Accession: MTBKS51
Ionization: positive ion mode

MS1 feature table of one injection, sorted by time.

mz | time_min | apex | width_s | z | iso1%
348.066 | 0.94 | 1.5e2 | 2 | - | -
337.086 | 0.94 | 1.2e2 | 3 | - | -
141.020 | 0.94 | 1.2e2 | 3 | - | -
238.038 | 0.94 | 1.0e2 | 2 | - | -
163.061 | 0.94 | 9.5e1 | 2 | - | -
133.063 | 0.94 | 6.9e1 | 6 | - | -
189.041 | 0.94 | 6.6e1 | 4 | - | -
683.122 | 0.94 | 6.6e1 | 3 | - | -
1163.245 | 0.94 | 6.6e1 | 3 | - | -
264.020 | 0.94 | 6.6e1 | 6 | - | -
609.032 | 0.94 | 6.1e1 | 3 | - | -
157.014 | 0.94 | 5.7e1 | 4 | - | -
1021.141 | 0.94 | 4.5e1 | 3 | - | -
106.050 | 0.94 | 3.7e1 | 6 | - | -
495.004 | 0.95 | 8.6e1 | 4 | - | -
129.018 | 0.95 | 4.8e1 | 11 | - | -
230.991 | 0.96 | 1.2e2 | 9 | - | -
174.892 | 0.97 | 4.2e1 | 5 | - | -
277.028 | 0.98 | 9.2e1 | 8 | - | -
118.086 | 1.00 | 1.2e2 | 5 | - | -
230.988 | 1.01 | 1.1e2 | 10 | - | -
495.011 | 1.01 | 5.1e1 | 5 | - | -
131.039 | 1.03 | 4.0e1 | 7 | - | -
756.053 | 1.04 | 4.1e1 | 7 | - | -
319.035 | 1.06 | 5.4e1 | 4 | - | -
383.065 | 1.06 | 3.6e1 | 3 | - | -
157.013 | 1.07 | 3.9e1 | 10 | - | -
435.947 | 1.12 | 1.4e2 | 12 | - | -
319.040 | 1.12 | 6.4e1 | 6 | - | -
320.035 | 1.13 | 6.7e1 | 12 | - | -
334.998 | 1.17 | 4.2e1 | 6 | - | -
705.066 | 1.18 | 9.5e1 | 5 | 1 | 24
677.056 | 1.18 | 5.9e1 | 8 | 1 | 21
413.950 | 1.18 | 5.8e1 | 7 | - | -
309.089 | 1.19 | 1.3e2 | 4 | - | -
310.087 | 1.19 | 7.0e1 | 12 | - | -
619.990 | 1.19 | 4.4e1 | 13 | - | -
280.083 | 1.20 | 1.2e2 | 8 | - | -
810.922 | 1.20 | 4.8e1 | 9 | - | -
177.042 | 1.21 | 7.0e1 | 5 | - | -
